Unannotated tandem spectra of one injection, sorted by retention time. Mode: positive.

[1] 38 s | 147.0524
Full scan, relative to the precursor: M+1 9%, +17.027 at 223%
strong (>30%): 41.0442 42.0452 43.0554 44.0496 44.9798 45.9892 61.0123 63.0098 64.9319 71.0003 72.0045 77.0410 85.0148 86.1015 87.0286 90.0155 91.0558 104.0507 116.0955 119.0655 128.9274 132.0756 138.0118
medium (5-30%): 48.9518 65.9391 67.0611 68.0348 68.9525

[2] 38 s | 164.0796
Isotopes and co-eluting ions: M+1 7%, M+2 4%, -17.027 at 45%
strong (>30%): 56.0503 61.0123
medium (5-30%): 88.0424
weak (<5%): 44.9798 84.0470 87.0299 104.0550 116.0743

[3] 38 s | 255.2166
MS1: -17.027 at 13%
strong (>30%): 56.0514 61.0123 67.0542 81.0718 95.0878 109.1037
medium (5-30%): 45.9873 55.0552 65.0372 69.0715 77.0435 79.0561 83.0873 84.0457 85.0653 87.0299 91.0572 93.0731 97.1033 104.0550 105.0754 107.0873 111.0841 115.0862 116.0697 119.0901 123.1219 133.1048

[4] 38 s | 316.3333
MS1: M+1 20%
strong (>30%): 88.0767 106.0891 316.3304
medium (5-30%): 57.0713 70.0656 71.0868 85.1029
weak (<5%): 41.0397 43.0563 44.0505 55.0542 67.0553 69.0751 81.0731 83.0873 93.0745 95.0864 97.1019 99.1217 121.1061 135.1230 255.2477 298.3299

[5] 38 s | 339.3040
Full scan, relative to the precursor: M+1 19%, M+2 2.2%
strong (>30%): 55.0552 57.0342 67.0565 69.0715 81.0718 83.0873 95.0878 97.1033
medium (5-30%): 41.0397 43.0545 71.0868 79.0561 85.1016 93.0718 107.0888 109.1037 111.1211 121.1045 123.1219 135.1213 149.1356 339.3015
weak (<5%): 91.0558 99.0812 125.1009 139.1152 163.1547 247.2485

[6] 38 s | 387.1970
strong (>30%): 105.0739
medium (5-30%): 55.0552 57.0342 67.0565 69.0715 79.0548 81.0706 83.0873 91.0558 93.0718 95.0878 107.0888 109.1037 117.0727 119.0901 121.1030 131.0890 133.1048 135.1197
weak (<5%): 77.0410 94.0737 96.0881 97.1033 120.0921 145.1059 147.1224 159.1212 339.3040

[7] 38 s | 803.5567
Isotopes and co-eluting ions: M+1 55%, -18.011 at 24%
strong (>30%): 339.3040 385.2882 803.5563
medium (5-30%): 105.0739 293.2348 311.2519 475.2948 785.5479
weak (<5%): 67.0542 81.0693 91.0545 93.0704 95.0878 109.1037 119.0916 129.0583 131.0906 135.1181 155.0157 159.1212 161.1397 169.1068 175.1543 195.1242 213.1655 269.2314 337.2930 387.2907

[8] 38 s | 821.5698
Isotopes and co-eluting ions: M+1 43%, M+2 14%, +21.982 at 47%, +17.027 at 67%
strong (>30%): 339.3040 385.2882
medium (5-30%): 821.5634
weak (<5%): 269.2338 293.2421 311.2519 337.2956 649.5438 803.5483

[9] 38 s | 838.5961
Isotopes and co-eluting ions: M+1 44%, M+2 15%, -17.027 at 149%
strong (>30%): 339.3040 385.2882
weak (<5%): 311.2519 337.2801 338.2874 649.5473 821.5674

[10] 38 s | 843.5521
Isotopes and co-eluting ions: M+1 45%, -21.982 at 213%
strong (>30%): 843.5494
medium (5-30%): 339.3066 361.2829 385.2882 459.2641 505.2517
weak (<5%): 311.2544 337.2878 338.2874 340.3040 383.2771 387.3101 388.3064 407.2614 441.2502 457.2485 507.2628 649.5580 671.5325 821.5795 825.5601

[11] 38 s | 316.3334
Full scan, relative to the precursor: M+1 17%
strong (>30%): 88.0767 106.0905 316.3355
medium (5-30%): 43.0545 57.0713 70.0667 71.0868 85.1042
weak (<5%): 41.0415 99.1189

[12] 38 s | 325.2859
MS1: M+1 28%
strong (>30%): 316.3330
medium (5-30%): 55.0563 57.0692 67.0565 69.0716 71.0868 79.0561 81.0706 83.0899 85.1029 88.0767 93.0731 95.0864 97.1019 106.0862 107.0873 109.1008 121.1061 135.1213 149.1356
weak (<5%): 41.0397 43.0572 70.0667 102.0932 111.1211 125.0993 153.1334 325.2838

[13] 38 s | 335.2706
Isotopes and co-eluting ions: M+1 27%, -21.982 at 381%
strong (>30%): 67.0565 79.0548 81.0718 91.0572 93.0718 95.0864 107.0888
medium (5-30%): 41.0397 55.0563 57.0363 65.0406 69.0716 71.0856 77.0374 83.0873 85.0705 97.1019 105.0696 109.1037 111.0870 119.0901 121.1030 131.0890 133.1048 135.1213 145.1059 149.1356 335.2700

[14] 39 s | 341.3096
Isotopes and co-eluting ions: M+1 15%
strong (>30%): 55.0573 57.0352 67.0553 69.0692 81.0718 83.0848 84.0908 85.1016 93.0718 95.0864 96.0881 97.1047
medium (5-30%): 41.0388 56.0577 68.0580 70.0773 71.0856 82.0771 98.1058 107.0888 109.1037 110.1042 122.1088 149.0635 150.1413 163.1188 267.1348 337.2879

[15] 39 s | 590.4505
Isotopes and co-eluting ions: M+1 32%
strong (>30%): 89.0620 133.0902 177.1183 291.2408 573.4176 590.4462
medium (5-30%): 45.0335 71.0868 85.1016 87.0430 121.0674 127.1495 131.0762 147.0832 165.0956 175.1004 191.1147 209.1222 221.1447 247.2176 253.1504 265.1722 273.2286 317.2585 335.2700 359.2130 447.2723 485.3665

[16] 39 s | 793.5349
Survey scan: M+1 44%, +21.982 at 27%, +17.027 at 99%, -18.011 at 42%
strong (>30%): 311.2693 385.2910
medium (5-30%): 573.4243 793.5366
weak (<5%): 89.0620 129.0567 133.0870 177.1165 247.2132 269.2361 291.2456 293.2397 335.2674 337.2775 339.2963 340.3144 367.2778 447.2841 483.2634 590.4496 621.5210

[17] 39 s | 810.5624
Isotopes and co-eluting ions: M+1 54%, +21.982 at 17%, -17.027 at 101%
strong (>30%): 311.2718 385.2910
weak (<5%): 293.2373 339.3041 621.5105 793.5247 810.5551

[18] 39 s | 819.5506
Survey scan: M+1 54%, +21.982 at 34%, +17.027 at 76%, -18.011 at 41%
strong (>30%): 311.2718 337.2879 385.2882 819.5464
medium (5-30%): 339.3015 365.3116
weak (<5%): 95.0864 117.0697 123.1156 263.2488 293.2373 335.2596 336.2743 340.3144 363.3159 366.3304 383.2716 387.3129 459.2642 481.2481 507.2660 509.2747 621.5105 647.5323 721.5563 783.5285 801.5616 810.5191

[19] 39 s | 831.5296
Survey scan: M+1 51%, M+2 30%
strong (>30%): 831.5351
medium (5-30%): 521.2277
weak (<5%): 91.0572 93.0745 107.0917 131.0890 155.0122 199.1515 213.1656 243.2101 253.2108 270.9499 293.2325 311.2470 337.2879 339.3015 340.3144 349.2887 363.3052 365.3304 366.3062 367.3317 385.2854 386.3013 415.3416 447.2098 492.2925 819.5464

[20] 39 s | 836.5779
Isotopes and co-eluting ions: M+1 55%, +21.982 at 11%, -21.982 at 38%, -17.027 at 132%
strong (>30%): 337.2853 385.2882
medium (5-30%): 819.5585 831.5351
weak (<5%): 186.8547 200.1682 205.0451 226.0727 293.2397 311.2470 335.2725 336.2794 339.3015 340.3066 352.3105 354.3128 359.2716 361.2990 363.3079 386.2930 387.3101 473.2840 521.2149 529.1151 647.5217 768.4680 783.5206 801.5219

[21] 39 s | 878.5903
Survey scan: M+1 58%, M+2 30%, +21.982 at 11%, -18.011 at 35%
strong (>30%): 878.5845
medium (5-30%): 337.2879 339.2989 385.2965 396.3288 442.3166 494.3089 540.2908 860.5656
weak (<5%): 93.0704 146.1031 195.0064 291.2024 316.6755 322.6683 335.2700 361.2802 364.3051 377.3189 379.3336 383.2606 387.3074 394.2918 416.0866 522.2903 542.2983 801.3746 836.5760

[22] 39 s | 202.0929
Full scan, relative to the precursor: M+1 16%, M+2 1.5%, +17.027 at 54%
strong (>30%): 160.0800
medium (5-30%): 115.0560 117.0621 130.0693 132.0498 142.0697 143.0782 144.0481 145.0535 157.0820 158.0646 170.0676
weak (<5%): 40.9282 59.0157 62.0297 68.0394 69.0692 77.0398 93.0392 104.0479 105.0336 116.0470 118.0495 129.0215 131.0890 141.0630 154.0635 159.0734

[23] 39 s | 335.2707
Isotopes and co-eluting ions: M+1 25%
strong (>30%): 55.0542 57.0352 67.0542 69.0727 79.0561 81.0731 93.0718 95.0864 107.0902 121.1061 135.1181
medium (5-30%): 41.0379 73.0674 83.0873 91.0585 97.1033 105.0754 109.1052 111.0781 119.0916 123.1203 131.0874 133.1065 145.1093 147.1207 149.1373 311.2792 335.2674

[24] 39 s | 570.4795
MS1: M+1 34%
strong (>30%): 89.0633 133.0902 371.2396
medium (5-30%): 45.0382 53.0386 57.0321 67.0553 71.0856 79.0536 81.0718 87.0470 93.0718 107.0931 109.1008 113.1301 117.0682 119.0855 121.1030 127.1527 131.0713 147.1275 167.8135 177.1239 184.0300 221.1447 283.1931 327.2054 553.4496

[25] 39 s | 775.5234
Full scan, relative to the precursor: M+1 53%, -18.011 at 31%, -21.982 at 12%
strong (>30%): 311.2693 339.3015 385.2937
medium (5-30%): 757.5093
weak (<5%): 121.1061 129.0599 133.0902 155.0139 213.1717 237.2289 239.9772 243.2189 265.1653 269.2384 293.2373 303.2093 312.2768 337.2904 338.2849 340.3118 341.3107 359.2636 365.3170 367.2832 371.2260 391.2308 447.2604 603.5461

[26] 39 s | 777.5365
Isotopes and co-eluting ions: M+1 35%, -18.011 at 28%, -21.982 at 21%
strong (>30%): 311.2742 313.2884 339.3041 385.2882 387.2963 777.5448
medium (5-30%): 83.0899 109.0993 121.0999 129.0599 131.0858 135.1181 155.0157 201.1676 219.1117 227.1856 229.1620 293.2325 312.2643 337.2904 340.3066 341.3029 359.2743 386.2930 597.5088 757.5248 759.5181 775.5044

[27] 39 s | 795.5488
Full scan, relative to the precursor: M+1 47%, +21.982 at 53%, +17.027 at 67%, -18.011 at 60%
strong (>30%): 311.2693 313.2859 385.2937 795.5370
medium (5-30%): 312.2718 337.2930 339.2963 340.3066 359.2689 361.2909 386.2819 387.3046 457.2515 459.2642 623.5302 759.5181 777.5408
weak (<5%): 163.1547 201.1756 239.2484 263.1758 269.2407 283.2498 285.2282 293.2373 294.2417 341.3107 342.3032

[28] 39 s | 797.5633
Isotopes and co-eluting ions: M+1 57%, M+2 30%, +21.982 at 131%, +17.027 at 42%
strong (>30%): 313.2859 339.2963 459.2642 797.5560
medium (5-30%): 311.2693 312.2718 314.2941 315.3015 337.2853 340.3015 359.2716 361.2909 363.3025 385.2854 386.2957 387.3046 389.3235 625.5427 795.5569
weak (<5%): 257.1958 285.2425 286.2617 297.2628 317.3036 415.3474 460.2676 461.2632 623.5021

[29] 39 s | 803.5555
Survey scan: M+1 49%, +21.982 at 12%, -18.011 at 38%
strong (>30%): 339.3041 385.2882 803.5563
medium (5-30%): 293.2421 311.2445 785.5400 797.5599
weak (<5%): 121.1030 129.0614 171.1194 265.2569 269.2269 283.2522 337.2827 338.2745 361.2749 367.2805 386.2930 387.3074 459.2551 465.2620 475.3040 623.5443 649.5474

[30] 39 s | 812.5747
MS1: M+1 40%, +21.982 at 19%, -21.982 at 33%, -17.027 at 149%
strong (>30%): 311.2668 313.2834 339.3015 385.2965 387.2991
medium (5-30%): 312.2718 337.2879 359.2716 386.2874 623.5337 785.5518 803.5563
weak (<5%): 119.0839 137.1332 203.1839 220.8251 267.2290 269.2292 293.2397 338.2952 358.1483 361.2936 363.2945 364.3077 415.3187 475.2887 759.5026 777.5252

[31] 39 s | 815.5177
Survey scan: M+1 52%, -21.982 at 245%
strong (>30%): 815.5161
medium (5-30%): 313.2834 339.3066 340.3040 385.2854 431.2379 505.2485
weak (<5%): 189.0685 286.2498 311.2742 312.2619 314.2892 337.2853 338.2900 361.2883 362.2960 363.2865 366.3196 386.2930 387.2963 388.3092 389.3152 390.3224 404.2098 623.5162 759.5336 797.5203 812.5249

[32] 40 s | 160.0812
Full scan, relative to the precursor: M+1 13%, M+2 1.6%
strong (>30%): 144.0497
medium (5-30%): 40.0109 53.9399 54.9604 56.0514 59.8988 62.0142 62.9116 63.0700 64.0380 65.9174 69.0365 70.0302 78.0372 84.0843 99.0293 108.9026 109.9935 110.8560 114.0436 115.0574 116.0500 117.0605 130.0692 130.8734 132.0852 145.0550 160.0781

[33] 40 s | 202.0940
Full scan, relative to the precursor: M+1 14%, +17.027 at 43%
strong (>30%): 130.0659 143.0764 145.0550 160.0798
medium (5-30%): 104.0506 115.0589 117.0620 132.0481 142.0645 144.0480 158.0663 170.0638
weak (<5%): 44.0533 59.0145 65.0225 71.0560 77.0422 84.0444 89.0394 91.0518 93.0703 103.0567 116.0636 131.0648 140.0549 157.0836 169.0555 184.0889

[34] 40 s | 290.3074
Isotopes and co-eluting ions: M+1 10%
strong (>30%): 57.0713 88.0792 106.0890 288.3028
medium (5-30%): 70.0655 71.0880 85.1029 86.1067 89.0805 107.0916 108.0945 290.3036
weak (<5%): 41.0370 43.0554 44.0598 58.0737 72.0892 73.0950 90.0861 146.0639 270.2953 272.3023

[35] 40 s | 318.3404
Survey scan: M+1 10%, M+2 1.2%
strong (>30%): 318.3405
medium (5-30%): 57.0713 70.0679 71.0891 85.1016 88.0779 89.0818 90.0848 106.0890 107.0945 108.0989 290.3036
weak (<5%): 42.0442 43.0461 44.0496 51.9298 58.0790 59.0793 59.9282 71.9794 72.0892 77.1039 86.1054 100.0627 102.0974 114.0992 121.0859 257.2880

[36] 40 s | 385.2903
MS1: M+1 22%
strong (>30%): 67.0553 79.0560 81.0718 91.0558 93.0717 95.0850 105.0724 117.0726 119.0869
medium (5-30%): 55.0542 57.0331 69.0715 71.0524 77.0398 83.0501 107.0872 109.1021 121.1014 129.0725 131.0857 133.1031 135.0853 143.0882 145.1041 147.1223 157.1065 159.1193 173.1401

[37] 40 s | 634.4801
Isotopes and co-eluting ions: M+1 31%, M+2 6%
strong (>30%): 89.0606 133.0901 177.1163 291.2454 617.4490 634.4772
medium (5-30%): 45.0335 71.0891 85.1016 87.0469 127.1494 131.0744 165.0955 175.1021 191.1126 209.1261 211.1389 221.1466 247.2174 255.1712 265.1651 273.2307 309.2046 317.2607 335.2697 491.2979 573.4138
weak (<5%): 235.1380

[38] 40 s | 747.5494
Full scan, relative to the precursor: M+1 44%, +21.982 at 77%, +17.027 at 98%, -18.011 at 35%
strong (>30%): 311.2715 339.2960 617.4490 634.4772
medium (5-30%): 89.0633 127.1494 131.0744 133.0901 165.0955 177.1219 209.1241 218.2180 221.1425 235.1423 247.2152 273.2377 291.2406 296.7684 309.1996 311.8420 312.2666 313.2782 335.2722 338.2872 340.3090 491.3010 575.5325 747.5468

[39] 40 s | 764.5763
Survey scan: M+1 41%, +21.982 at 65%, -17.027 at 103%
strong (>30%): 311.2665 339.2986
medium (5-30%): 313.2806 575.5359
weak (<5%): 69.0703 79.0560 121.1091 167.7897 195.0102 223.8425 247.2505 259.2937 272.1539 285.2517 299.2649 300.2698 310.3152 310.8501 312.2740 337.2850 338.2588 340.3193 341.1573 341.3130 711.5302 712.5164 746.5442 747.5429

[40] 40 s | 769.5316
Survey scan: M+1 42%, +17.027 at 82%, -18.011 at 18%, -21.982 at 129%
strong (>30%): 431.2289 459.2638 769.5352
medium (5-30%): 285.2541 311.2740 313.2981 339.3038 361.2853
weak (<5%): 192.9627 201.8517 216.2068 216.8168 229.0597 233.1274 242.1962 247.2594 267.2288 286.2519 333.2552 335.2774 337.3031 359.2740 386.2816 387.3043 457.2541 597.5152 751.5637 764.5687

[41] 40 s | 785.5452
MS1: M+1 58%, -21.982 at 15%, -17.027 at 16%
strong (>30%): 785.5472
medium (5-30%): 431.2347 769.5274
weak (<5%): 171.1046 177.0920 185.1583 187.1774 187.9666 199.1573 211.0347 263.1824 285.2589 286.2567 293.2419 311.2740 312.2740 325.2836 339.2960 349.2674 359.2607 361.2906 385.2906 386.3037 447.2184 459.2728 475.2423 768.5726 783.1345

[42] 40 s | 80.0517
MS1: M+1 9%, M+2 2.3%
strong (>30%): 53.0416 80.0513
medium (5-30%): 78.0347
weak (<5%): 42.0369 43.9396 48.0591 49.0127 51.0253 54.9895 59.0091 60.9124 61.0836 63.9133 65.0667 67.9258 68.9898 69.9961 71.0086 74.9157 77.0102

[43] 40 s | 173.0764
strong (>30%): 145.0804 171.0623
medium (5-30%): 53.0416 68.0579 80.0551 104.0506 116.0515 118.0631 128.0559
weak (<5%): 41.0388 43.0222 45.0372 55.0531 67.0564 68.9874 71.0524 72.1035 75.0252 81.0667 84.9888 89.0460 91.0558 97.1157 103.0382 107.0654 142.0562 144.0699 146.0758

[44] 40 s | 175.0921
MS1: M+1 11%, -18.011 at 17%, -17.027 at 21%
strong (>30%): 130.0676 132.0481
medium (5-30%): 77.0410 104.0521 147.0677 157.0854 158.0645
weak (<5%): 41.9750 44.0533 53.0416 61.0309 69.0446 74.0630 77.9789 82.0300 86.9879 90.1168 91.0558 94.0695 95.0617 96.9260 103.0538 105.0378 118.0723 131.0535 156.0690 171.0660 173.0754

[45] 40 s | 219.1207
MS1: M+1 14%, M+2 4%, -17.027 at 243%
strong (>30%): 160.0798
medium (5-30%): 115.0589 117.0589 130.0659 132.0820 142.0679 143.0764 145.0550 159.0981 170.0656
weak (<5%): 59.0113 68.0510 88.0423 91.0544 92.0198 105.0724 116.0621 118.0677 131.0760 140.0482 144.0480 146.0656 157.0960 158.1016 174.0956 202.0934 203.1476

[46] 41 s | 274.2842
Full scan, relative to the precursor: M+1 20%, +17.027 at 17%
strong (>30%): 57.0724 70.0655 88.0779 106.0876 274.2841
medium (5-30%): 43.0563 71.0891 83.0873 85.1042 102.0974 103.0553 107.0901 117.0635 132.0852 145.0584 159.0998 160.0816 170.0656 256.1599
weak (<5%): 41.0442 44.0505 56.8994 68.0243 69.0727 101.0817 115.0559 123.0812 131.9415

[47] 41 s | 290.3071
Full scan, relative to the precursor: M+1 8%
strong (>30%): 88.0779 106.0861 107.0931 290.3083
medium (5-30%): 43.0572 57.0702 58.0747 70.0655 71.0880 72.0903 85.1042 86.1093 89.0818 90.0834 108.0916
weak (<5%): 41.0397 42.0442 44.0505 59.0815 73.0962 101.0747 102.0590 108.9627 111.1314 124.0764 140.0532 146.0622 272.2976

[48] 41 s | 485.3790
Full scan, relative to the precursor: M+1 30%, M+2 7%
strong (>30%): 485.3785
medium (5-30%): 102.0945 184.1767 290.3059 302.2065
weak (<5%): 84.0843 88.0766 102.9668 106.0890 107.0887 123.1187 128.1163 133.0999 139.9435 153.8611 163.0828 183.1196 187.2332 200.0070 241.1410 280.2113 280.7386 283.1739 283.6897 283.8483 300.1870 385.2906 424.3226

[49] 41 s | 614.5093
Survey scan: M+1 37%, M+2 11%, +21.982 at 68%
strong (>30%): 89.0619 133.0918 177.1163 415.2754 485.3785
medium (5-30%): 45.0354 47.0126 102.0945 127.1446 131.0696 135.0967 175.1021 175.9306 183.2128 221.1487 222.8322 227.1981 265.1674 283.1857 302.2114 315.2962 327.2153 357.0717 371.2420 386.8177 597.0515 597.4739 614.5016

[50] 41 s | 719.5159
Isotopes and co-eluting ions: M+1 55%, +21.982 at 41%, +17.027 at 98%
strong (>30%): 311.2665 719.5186
medium (5-30%): 89.0619 283.2401 285.2494 337.2876 339.2934 415.2640 547.5107 597.0309 608.4443 614.5016 692.4585
weak (<5%): 133.0853 152.0171 168.0757 175.0686 196.9283 252.1584 271.2690 284.2391 312.2442 320.6768 330.9835 335.1770 352.1704 357.2762 360.2416

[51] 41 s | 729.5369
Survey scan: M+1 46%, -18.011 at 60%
strong (>30%): 311.2715 339.2986 711.5302
medium (5-30%): 53.9967 145.0753 147.1103 149.0634 151.0846 157.1048 174.8233 176.0108 194.8807 207.1654 247.9759 261.3140 263.2463 264.7991 265.2475 273.2516 308.1108 308.2983 313.2906 323.0165 327.2560 329.3441 337.2876 359.9749 692.4695

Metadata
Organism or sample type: Homo sapiens
Mass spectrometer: ABI Sciex 6600 TripleTOF
Run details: strain: MCF-7; material: breast cancer cells; genotype: wild type; chromatography: Reversed phase; ACQUITY UPLC BEH Amide (100 x 2.1mm,1.7um)
Project: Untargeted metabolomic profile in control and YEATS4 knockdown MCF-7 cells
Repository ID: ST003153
